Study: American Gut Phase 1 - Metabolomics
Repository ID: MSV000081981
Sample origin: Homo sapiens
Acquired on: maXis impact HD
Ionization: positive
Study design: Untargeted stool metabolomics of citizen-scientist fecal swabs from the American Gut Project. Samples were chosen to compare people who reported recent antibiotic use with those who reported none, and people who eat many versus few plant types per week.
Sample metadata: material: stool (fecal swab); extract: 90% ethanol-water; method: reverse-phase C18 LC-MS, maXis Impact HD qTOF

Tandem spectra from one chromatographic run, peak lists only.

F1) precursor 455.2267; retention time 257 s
95.0512, 14
173.1355, 8
185.1340, 14
189.1181, 8
235.1239, 9
243.1415, 8
267.1217, 9
269.1208, 10
297.1289, 8
408.8618, 8
421.2062, 8
427.1988, 8
453.2864, 8
455.2283, 100

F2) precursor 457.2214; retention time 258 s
151.0773, 13
163.0806, 13
170.0885, 7
182.0768, 8
185.0957, 9
230.1017, 9
349.1086, 8
398.2278, 8
425.9980, 9
426.1106, 8
454.8107, 8
455.2239, 100
455.2836, 9
457.2247, 20

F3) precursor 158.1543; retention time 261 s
99.9360, 5
102.0898, 7
112.9568, 6
117.9343, 7
131.0847, 7
137.0340, 9
145.0619, 6
158.1553, 100

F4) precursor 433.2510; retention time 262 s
81.0664, 10
82.0765, 12
125.0944, 44
171.1031, 20
173.1197, 11
189.1080, 21
227.1303, 56
245.1406, 72
246.1495, 13
310.1900, 11
397.2211, 22
398.2339, 16
415.2323, 100
416.2321, 27

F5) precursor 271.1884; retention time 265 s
80.9475, 6
102.0903, 6
109.1049, 13
125.0954, 7
137.1331, 7
144.1172, 6
149.1376, 7
164.0491, 7
196.1053, 7
208.1754, 5
241.0366, 6
243.0618, 8
250.1038, 6
271.1883, 100

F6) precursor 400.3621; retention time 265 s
398.3421, 100
400.3564, 15

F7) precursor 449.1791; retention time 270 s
109.0654, 10
121.0997, 10
245.1411, 13
259.1628, 14
317.1892, 10
325.8009, 12
355.2632, 15
405.6789, 10
411.2385, 10
427.0044, 12
429.2538, 15
430.2709, 12
447.2189, 9
449.1789, 100

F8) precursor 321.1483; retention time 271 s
145.0257, 10
159.0457, 12
163.0034, 10
169.0277, 10
186.1046, 10
213.1354, 10
277.0847, 12
283.0564, 9
288.1539, 9
297.1436, 9
299.1093, 11
312.1703, 10
319.1529, 58
321.1497, 100

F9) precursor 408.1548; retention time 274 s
202.1135, 12
206.0895, 15
226.1685, 14
235.0870, 18
258.0309, 16
263.0804, 100
264.0821, 25
281.0932, 23
282.0917, 20
309.0866, 42
310.0897, 14
353.2299, 11
374.2506, 11
406.4231, 11

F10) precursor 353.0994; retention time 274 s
107.0871, 5
123.0830, 9
127.1131, 6
131.0722, 4
137.0589, 4
152.1080, 5
191.0830, 5
220.0659, 4
233.1161, 8
237.0794, 4
293.1536, 6
319.2422, 4
351.2217, 4
353.1016, 100

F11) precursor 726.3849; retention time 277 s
249.1010, 7
269.1267, 7
291.1100, 13
343.1700, 11
353.1071, 10
369.1845, 10
416.2003, 18
427.1572, 8
437.2042, 7
541.2830, 23
601.2761, 15
709.4274, 8
724.3592, 9
726.3887, 100

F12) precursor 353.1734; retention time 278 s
93.0716, 10
106.0750, 13
117.0673, 10
129.0541, 10
131.0810, 9
181.1267, 10
209.0789, 9
215.1848, 11
236.1871, 9
313.0782, 10
348.0155, 14
351.2048, 18
351.2438, 11
353.1719, 100

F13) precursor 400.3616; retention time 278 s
133.0984, 4
159.1935, 4
177.0676, 4
189.1159, 3
209.1216, 4
272.8621, 4
278.8260, 4
346.9816, 4
349.2115, 4
382.2803, 3
382.3974, 4
398.2879, 4
398.3406, 62
400.3579, 100

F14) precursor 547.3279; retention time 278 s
124.0579, 7
126.0933, 6
191.1077, 6
227.1584, 6
255.1488, 21
256.1546, 12
348.2143, 6
421.2240, 9
422.2406, 80
423.2502, 27
512.2774, 6
545.3286, 27
545.3741, 14
547.3311, 100

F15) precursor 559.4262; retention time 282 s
108.0883, 24
117.0878, 87
141.0964, 26
170.1102, 32
172.1348, 45
175.1326, 85
255.2104, 24
278.9933, 25
351.2161, 24
441.2102, 31
541.3951, 100
542.3600, 48
542.4131, 26
543.2726, 29

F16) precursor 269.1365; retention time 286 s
117.0656, 6
121.1037, 13
137.0422, 8
155.0392, 7
167.1008, 5
193.1207, 5
205.1962, 5
210.1015, 9
211.1160, 7
217.1102, 6
227.1431, 7
241.0391, 6
267.2489, 9
269.1391, 100

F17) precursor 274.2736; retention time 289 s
132.1491, 7
161.0979, 7
178.7908, 6
199.9670, 9
222.1098, 7
227.0017, 8
232.1403, 10
233.0137, 6
237.1816, 6
243.1460, 9
244.0651, 6
256.2721, 15
263.1320, 7
274.2769, 100

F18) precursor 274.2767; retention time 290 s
118.0616, 6
128.0622, 6
190.9933, 6
197.1370, 6
208.1266, 8
219.0512, 9
233.0689, 7
240.2690, 6
242.1412, 7
245.9032, 6
256.2560, 6
257.1537, 7
272.2656, 6
274.2778, 100

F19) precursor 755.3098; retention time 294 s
117.0705, 13
195.1176, 17
212.1436, 10
246.0773, 9
313.1859, 12
319.0305, 9
379.2137, 14
635.2712, 22
636.2933, 9
695.2821, 29
696.2794, 11
753.4449, 10
753.4799, 10
755.3135, 100

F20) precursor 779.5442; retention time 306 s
307.2432, 6
309.2586, 10
325.2541, 43
326.2578, 13
353.2480, 21
355.2640, 18
371.2583, 100
372.2615, 27
373.2733, 23
374.2766, 6
389.2694, 82
390.2723, 20
391.2848, 27
392.2892, 6

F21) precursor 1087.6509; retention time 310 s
311.1274, 90
312.1298, 10
313.1312, 12
411.2481, 58
412.2598, 33
413.2562, 12
414.2615, 9
445.2377, 14
580.2548, 8
677.4087, 9
699.3137, 13
699.3881, 100
700.3829, 50
701.3940, 12

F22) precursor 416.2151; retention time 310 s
119.0868, 100
120.0897, 12
133.0674, 5
135.0820, 16
136.0864, 2
147.0663, 3
163.1465, 2
281.1359, 4
379.3040, 2
381.3111, 3
384.7246, 2
414.2504, 4
414.3273, 3

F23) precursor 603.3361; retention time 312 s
125.0948, 11
171.1044, 16
189.1132, 16
227.1285, 87
245.1466, 10
379.2193, 17
397.2232, 56
398.2237, 16
415.2356, 100
416.2343, 18
567.3203, 25
568.3262, 22
585.3279, 67
586.3286, 20

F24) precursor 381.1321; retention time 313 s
97.0964, 6
107.0882, 7
109.1029, 7
125.0573, 7
153.0643, 7
207.0335, 7
244.1214, 7
255.2311, 7
287.1107, 7
311.1316, 8
321.2470, 9
370.1644, 7
379.2097, 9
381.1313, 100

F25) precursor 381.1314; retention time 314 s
129.0536, 6
168.0042, 4
175.1095, 5
175.1516, 6
243.1724, 5
247.1657, 5
252.1095, 6
283.2387, 5
311.1493, 7
343.2812, 4
343.9762, 5
344.1956, 7
379.2409, 11
381.1313, 100

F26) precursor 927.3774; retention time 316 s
171.0832, 9
201.1297, 10
279.1853, 9
305.1146, 7
431.2816, 9
435.2564, 9
473.1944, 11
515.3333, 8
545.3543, 8
627.0598, 8
687.3204, 8
867.3633, 15
923.0171, 10
927.3776, 100

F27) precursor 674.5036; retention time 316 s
141.0783, 33
195.1122, 33
365.1615, 31
365.2262, 44
371.2041, 38
449.2560, 47
472.3020, 35
508.4602, 32
530.0599, 48
610.2659, 33
623.0266, 31
652.3773, 32
672.2856, 30
674.5123, 100

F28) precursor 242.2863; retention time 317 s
99.0840, 8
109.1003, 6
137.0941, 4
160.9363, 7
179.1833, 6
184.1178, 11
187.1501, 8
235.2436, 10
242.2836, 100

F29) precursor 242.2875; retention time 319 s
117.0686, 9
123.1180, 6
133.0999, 17
179.1167, 10
182.0778, 8
209.1474, 7
216.9276, 10
242.2843, 100

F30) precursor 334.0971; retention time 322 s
105.0343, 11
149.0603, 100
150.0635, 13
197.0134, 2
334.0966, 14

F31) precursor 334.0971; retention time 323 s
105.0343, 10
149.0603, 100
150.0638, 15
334.0976, 14

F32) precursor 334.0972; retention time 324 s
105.0342, 8
149.0603, 100
150.0638, 14
334.0974, 17

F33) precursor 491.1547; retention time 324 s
105.0338, 8
149.0603, 20
150.0629, 2
160.9920, 3
179.0026, 4
197.0132, 4
215.0235, 4
267.0548, 2
334.0970, 100
335.1003, 9
371.0797, 4
389.0912, 3
475.1069, 9
476.1111, 3

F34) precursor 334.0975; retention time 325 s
105.0345, 8
149.0602, 100
150.0636, 14
334.0966, 19

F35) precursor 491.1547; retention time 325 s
105.0343, 9
149.0602, 17
150.0634, 2
160.9913, 3
179.0025, 4
197.0138, 5
215.0225, 4
334.0975, 100
335.0997, 9
371.0809, 5
389.0914, 2
475.1060, 11
476.1119, 3

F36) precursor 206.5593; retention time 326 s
77.0390, 10
85.0670, 9
105.0358, 100
124.0970, 9
150.9807, 9
168.9971, 7
178.9780, 8
179.0009, 22
195.0071, 8
195.0496, 37
195.1305, 10
197.0142, 18
198.0164, 5

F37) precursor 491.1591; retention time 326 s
105.0343, 10
149.0602, 20
160.9920, 3
179.0012, 4
197.0136, 4
215.0242, 4
285.0664, 2
334.0974, 100
335.1013, 9
371.0811, 3
389.0931, 3
475.1060, 10
476.1125, 3

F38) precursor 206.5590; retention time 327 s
95.0472, 6
105.0344, 100
106.0372, 8
107.0855, 10
110.1058, 6
149.1355, 8
155.1400, 6
160.9921, 8
178.9987, 15
184.0027, 5
194.9722, 6
195.0504, 12
197.0123, 16
205.0578, 8

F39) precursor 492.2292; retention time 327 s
105.0339, 10
149.0610, 17
160.9915, 4
179.0012, 4
197.0128, 6
215.0245, 3
334.0978, 100
335.0991, 10
336.0953, 4
371.0793, 3
475.1062, 10
476.1127, 4

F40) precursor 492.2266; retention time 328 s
105.0346, 7
149.0607, 15
150.0620, 3
160.9914, 4
179.0013, 5
197.0104, 3
215.0239, 5
267.0542, 3
334.0974, 100
335.1004, 8
336.0934, 3
371.0794, 4
475.1071, 11
476.1085, 4

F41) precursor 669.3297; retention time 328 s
319.1933, 7
337.1052, 11
337.2061, 14
338.1099, 7
351.1180, 7
353.0764, 40
354.0829, 9
355.2138, 31
356.2177, 6
373.2247, 100
374.2279, 21
391.2347, 15
667.3391, 6
669.3290, 66

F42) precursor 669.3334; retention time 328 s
231.0898, 8
334.1005, 12
337.1046, 44
337.2017, 10
338.1071, 20
351.2707, 8
353.0751, 52
355.2100, 39
356.2183, 10
373.2270, 100
374.2265, 24
391.2381, 30
667.4122, 10
669.3345, 36

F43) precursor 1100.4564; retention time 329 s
160.9878, 32
246.8557, 32
294.1563, 31
300.0620, 33
337.1056, 29
357.0698, 38
435.2528, 30
739.3220, 30
760.4525, 39
799.3336, 32
859.3569, 55
921.3652, 32
1039.4314, 100
1040.4497, 44

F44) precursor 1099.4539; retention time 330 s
419.1999, 12
684.3260, 9
739.3418, 15
799.3542, 10
859.3723, 10
919.3834, 10
921.4055, 10
979.4578, 9
980.4209, 15
1039.4597, 19
1040.4463, 24
1067.7164, 9
1095.6359, 9
1099.4481, 100

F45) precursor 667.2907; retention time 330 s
319.2284, 12
337.1021, 100
338.1105, 11
339.1598, 12
351.0884, 20
353.0712, 18
353.1570, 11
354.1045, 13
358.1445, 12
373.2262, 25
468.0913, 13
664.3972, 15
665.3447, 13
665.4134, 11

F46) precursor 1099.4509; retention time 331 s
141.0562, 7
165.0672, 6
183.1166, 6
243.1131, 6
331.1937, 9
358.2001, 6
418.2493, 7
464.2809, 6
680.3120, 11
859.3648, 10
919.3865, 15
979.4056, 10
1039.4143, 10
1099.4624, 100

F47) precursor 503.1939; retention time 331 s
107.0829, 11
144.0887, 6
149.0609, 100
150.0651, 15
155.1045, 6
193.0831, 14
209.1529, 8
278.9986, 6
323.1227, 6
337.1248, 14
429.2716, 6
489.5566, 6
501.2909, 7
501.3256, 8

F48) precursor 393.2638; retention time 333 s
93.0707, 9
131.0851, 11
133.0745, 18
139.0580, 8
149.0624, 17
155.0754, 8
235.0994, 10
243.0977, 7
247.0825, 10
319.2250, 8
331.1865, 7
335.1796, 11
354.1888, 13
393.2617, 100

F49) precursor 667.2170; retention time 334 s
233.0791, 9
337.0576, 2
337.1058, 100
337.2097, 2
338.1100, 18
339.2532, 15
353.1004, 10
354.0996, 3
355.2200, 6
373.2323, 5
391.2309, 2
663.3467, 2
664.3458, 3
665.3450, 2

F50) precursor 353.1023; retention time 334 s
129.9739, 7
131.0903, 8
133.1045, 7
135.1156, 7
136.1214, 6
229.1259, 7
233.0783, 100
234.0809, 9
261.2085, 12
262.2271, 8
293.1843, 6
309.0114, 5
324.0556, 6
353.1005, 43

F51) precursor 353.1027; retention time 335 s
81.0710, 8
82.9459, 7
93.0684, 7
114.1367, 8
119.0868, 7
187.1469, 8
221.0566, 8
233.0786, 100
234.0807, 25
308.0909, 8
317.2415, 7
337.2057, 8
351.2270, 13
353.1017, 40

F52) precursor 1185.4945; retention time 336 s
211.2691, 10
227.1279, 10
231.1071, 9
525.2642, 10
706.3334, 13
765.3426, 12
945.4101, 9
1005.4377, 20
1065.4491, 10
1066.4401, 12
1125.4651, 30
1126.4812, 14
1182.5438, 12
1185.4885, 100

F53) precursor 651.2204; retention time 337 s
98.9893, 4
159.1358, 5
213.0767, 6
335.2198, 9
337.0348, 5
337.1077, 100
337.2353, 13
338.1049, 32
339.1097, 5
339.2551, 6
368.3088, 3
510.9247, 3
649.4046, 7
649.4721, 3

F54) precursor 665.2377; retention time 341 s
186.0768, 7
261.1131, 7
332.1245, 7
337.0727, 9
337.1033, 80
338.1147, 21
348.1951, 8
351.1173, 100
352.1291, 32
353.1266, 11
358.1689, 7
547.8077, 8
596.5870, 8
663.4352, 11

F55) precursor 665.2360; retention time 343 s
128.9512, 7
151.1161, 9
243.0879, 9
274.9434, 11
337.1031, 99
338.1031, 19
351.1209, 100
352.1223, 17
391.2534, 9
421.2481, 7
544.7433, 7
593.3375, 7
663.3079, 7
663.4299, 29

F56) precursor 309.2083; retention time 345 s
107.0866, 6
135.0802, 5
155.0800, 5
185.0977, 8
193.1228, 100
194.1281, 10
210.0809, 7
210.1255, 7
221.0838, 6
236.0701, 7
291.2003, 13
293.2120, 10
307.2261, 7
309.2062, 6

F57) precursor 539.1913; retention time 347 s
87.0455, 5
109.0661, 6
133.0876, 5
135.1186, 6
154.9392, 7
191.1047, 5
401.1910, 6
439.1829, 5
458.1866, 5
500.2333, 5
503.3489, 5
521.3573, 7
537.3441, 14
539.1884, 100

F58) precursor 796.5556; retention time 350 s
211.1297, 11
227.1315, 15
357.0166, 12
365.1561, 12
481.9655, 13
494.2694, 17
513.2161, 12
755.6256, 12
766.3198, 13
793.3818, 12
793.5038, 24
793.6085, 28
794.4758, 21
796.5449, 100

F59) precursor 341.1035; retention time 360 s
81.0710, 10
105.0332, 31
121.9809, 5
145.1024, 5
150.0583, 5
156.1552, 5
163.0771, 100
191.1088, 5
197.0117, 5
215.0220, 6
235.1757, 6
302.1092, 6
339.1935, 5
339.2492, 7

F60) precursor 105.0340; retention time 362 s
77.0393, 13
95.0503, 14
105.0352, 100

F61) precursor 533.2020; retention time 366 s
105.0340, 14
160.9912, 4
163.0755, 20
179.0015, 4
197.0141, 3
301.1101, 5
362.1290, 100
363.1292, 15
381.1032, 5
399.1160, 10
503.1374, 14
504.1510, 3
521.1489, 5
531.3859, 3

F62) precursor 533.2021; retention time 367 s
105.0335, 10
160.9900, 4
163.0759, 19
179.0017, 7
197.0136, 4
215.0262, 5
301.1087, 4
362.1283, 100
363.1315, 7
399.1140, 11
400.1151, 4
503.1349, 14
504.1376, 7
521.1509, 5

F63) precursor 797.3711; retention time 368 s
177.1136, 5
189.1197, 4
325.1581, 3
365.1356, 57
366.1375, 11
453.3188, 4
454.2939, 3
455.2271, 100
456.2303, 14
457.2198, 5
793.4791, 11
793.9700, 7
794.4703, 4
794.9793, 6

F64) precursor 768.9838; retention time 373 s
87.0466, 11
89.0611, 27
121.0668, 15
124.0807, 10
133.0869, 38
144.0768, 12
177.1121, 21
247.2093, 19
291.2310, 10
365.1366, 11
757.9915, 11
766.5103, 66
767.0075, 54
768.9859, 100

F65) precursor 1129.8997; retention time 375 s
149.1333, 5
163.1487, 4
195.1384, 7
249.1842, 4
263.2024, 4
323.2743, 8
341.2837, 8
342.2867, 4
359.2949, 100
360.2988, 23
735.5897, 5
753.6000, 27
754.6049, 13
755.6075, 4

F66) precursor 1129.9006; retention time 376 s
149.1325, 6
163.1484, 5
177.1646, 4
189.1677, 4
195.1392, 5
203.1789, 4
249.1897, 5
323.2754, 4
341.2867, 7
359.2949, 100
360.2994, 23
735.5948, 8
753.6022, 26
754.6060, 15

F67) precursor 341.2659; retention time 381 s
77.0022, 2
109.1032, 2
123.1206, 3
157.0651, 2
163.0761, 10
175.1467, 2
183.1034, 2
211.1440, 2
235.1312, 2
306.2986, 2
339.2164, 2
339.2657, 6
339.3114, 2
341.2673, 100

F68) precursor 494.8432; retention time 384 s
85.1021, 52
89.0587, 38
99.1187, 24
117.0949, 23
133.0852, 100
155.1047, 27
177.1138, 28
188.1037, 36
221.1356, 22
254.1421, 35
395.7345, 27
483.8398, 43
484.3564, 46
486.3307, 69

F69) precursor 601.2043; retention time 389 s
133.0854, 5
149.1323, 3
153.1273, 4
177.1647, 4
233.0775, 11
247.2432, 11
248.2469, 5
265.2526, 22
266.2537, 4
283.2638, 84
284.2681, 14
381.0948, 12
479.1655, 6
601.2049, 100

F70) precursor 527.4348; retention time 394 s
85.1015, 9
89.0606, 34
127.1476, 3
133.0871, 41
177.1130, 16
221.1386, 3
271.2618, 3
315.2903, 4
327.2018, 28
328.2058, 3
509.4051, 100
510.4050, 24
511.4092, 5
527.4346, 42

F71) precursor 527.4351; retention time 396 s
85.1023, 13
89.0603, 37
99.1200, 4
127.1491, 4
133.0870, 38
134.0905, 4
177.1114, 19
271.2642, 5
315.2864, 3
327.2007, 28
509.4055, 100
510.4088, 34
511.4081, 4
527.4342, 34

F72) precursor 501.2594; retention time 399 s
89.0648, 4
133.0855, 3
174.1439, 3
199.1220, 2
215.0425, 9
308.3039, 2
371.1310, 3
389.1299, 4
402.2117, 2
445.1950, 12
446.1967, 6
499.3271, 4
499.3732, 7
501.2608, 100

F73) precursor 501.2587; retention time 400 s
113.1379, 2
119.0894, 4
215.0459, 4
297.2213, 2
321.2395, 3
389.1333, 2
399.1913, 2
401.2068, 2
427.1844, 4
428.1750, 3
442.3319, 2
445.1956, 7
499.2581, 2
501.2602, 100

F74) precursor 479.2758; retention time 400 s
89.0608, 18
133.0882, 25
137.0007, 14
165.0916, 15
219.0035, 47
283.1740, 13
349.1425, 27
405.2053, 8
421.3511, 7
423.2160, 21
465.3800, 100
466.3782, 13
477.3213, 7
479.2789, 19

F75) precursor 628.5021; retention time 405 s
85.1000, 7
89.0612, 16
105.0334, 6
133.0872, 19
151.1110, 5
177.1153, 7
221.1323, 8
325.2000, 100
326.2040, 6
337.1245, 5
555.4110, 6
611.4410, 8
611.4840, 9
628.5001, 79

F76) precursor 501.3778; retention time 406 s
123.0781, 3
129.0568, 4
135.1193, 4
185.1463, 3
213.1280, 2
220.1582, 2
336.2689, 3
381.3158, 2
417.7548, 2
429.3528, 3
467.3562, 3
483.3595, 7
499.3722, 5
501.3797, 100

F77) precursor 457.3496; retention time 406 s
89.0568, 3
133.0870, 3
144.0811, 3
181.0868, 4
243.1540, 3
253.0643, 3
253.1541, 3
269.1398, 3
351.1985, 3
362.2145, 3
437.3851, 3
442.3271, 3
455.3306, 7
457.3521, 100

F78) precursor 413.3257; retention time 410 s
119.0870, 2
145.0992, 2
173.1309, 2
177.0919, 2
227.2056, 2
233.2341, 2
239.0057, 2
255.2083, 2
393.3777, 2
395.3156, 2
395.3706, 4
403.9675, 2
411.3028, 3
413.3230, 100

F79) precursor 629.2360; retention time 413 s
89.0635, 18
135.1221, 8
177.1106, 11
242.2825, 19
297.2422, 10
325.1985, 10
409.1252, 19
531.2488, 8
567.4518, 8
611.4665, 15
612.4727, 14
613.4873, 9
626.4073, 9
629.2346, 100

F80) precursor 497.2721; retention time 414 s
85.1013, 7
133.0896, 10
171.1440, 5
189.1241, 7
191.1914, 7
209.1202, 5
283.1746, 18
335.1986, 6
459.2795, 5
479.3877, 36
480.3970, 11
481.4082, 6
495.3495, 9
497.2736, 100

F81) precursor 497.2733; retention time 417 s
89.0595, 5
133.0855, 7
163.0756, 3
283.1702, 9
326.3118, 3
441.2062, 7
467.3187, 3
479.3905, 18
480.3922, 3
481.3985, 3
495.2668, 3
495.3025, 6
495.3578, 4
497.2740, 100

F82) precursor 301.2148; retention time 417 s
107.0802, 8
109.0988, 9
121.0696, 10
133.1050, 6
151.0955, 8
173.0722, 8
198.0441, 7
218.0233, 11
218.9245, 13
245.1592, 10
263.2390, 8
284.1837, 12
299.2368, 8
301.2171, 100

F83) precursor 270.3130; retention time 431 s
97.0656, 100
97.1005, 53
107.0859, 45
129.0715, 95
145.0349, 74
150.9514, 55
167.1271, 74
181.0439, 74
192.9082, 90
234.0280, 55

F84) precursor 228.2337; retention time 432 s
83.0853, 5
84.0821, 3
98.0962, 5
153.1277, 4
167.0730, 4
187.0389, 3
228.2347, 100

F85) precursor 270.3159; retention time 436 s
84.0846, 4
85.1047, 12
88.0770, 4
95.0873, 5
143.0737, 4
181.1008, 3
199.1091, 3
228.2356, 25
235.1262, 7
270.3172, 100

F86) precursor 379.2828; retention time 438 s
89.0618, 11
101.0045, 5
125.1328, 5
161.1343, 5
177.0011, 6
280.0984, 5
303.2299, 8
308.2234, 5
331.1711, 5
347.1614, 7
361.2506, 5
363.3529, 5
377.2614, 6
379.2844, 100

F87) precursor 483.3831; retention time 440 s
83.0869, 20
87.0454, 27
147.0844, 26
156.1041, 21
181.1100, 19
222.1053, 23
226.0974, 19
275.2033, 41
287.3127, 22
318.6895, 28
374.9932, 20
464.2767, 21
479.9871, 20
481.3595, 100

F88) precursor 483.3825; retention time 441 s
95.0882, 10
130.0510, 14
144.0968, 8
145.1014, 12
200.1161, 9
203.1255, 7
229.0826, 7
259.1626, 7
283.0329, 7
453.3748, 13
462.3653, 8
481.3389, 17
481.3723, 20
483.3803, 100

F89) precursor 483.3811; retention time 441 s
107.0851, 5
123.1153, 5
175.1174, 4
215.1385, 5
223.1273, 5
313.2872, 5
314.1498, 6
384.3337, 4
409.3142, 5
414.1631, 5
448.2963, 5
468.3792, 5
481.3623, 17
483.3806, 100

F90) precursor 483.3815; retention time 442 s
87.0468, 9
96.0893, 6
98.9891, 7
146.1016, 5
162.1307, 6
175.1298, 5
226.0440, 5
262.1960, 5
283.2672, 9
442.3050, 5
481.2688, 18
481.3060, 12
481.3593, 18
483.3832, 100

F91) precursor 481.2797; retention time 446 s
135.1182, 5
149.0943, 4
165.0943, 3
203.1290, 4
234.9314, 3
285.1867, 6
295.2350, 4
307.2805, 4
353.2552, 3
436.1912, 6
466.5533, 5
479.2560, 6
479.3319, 5
481.2776, 100
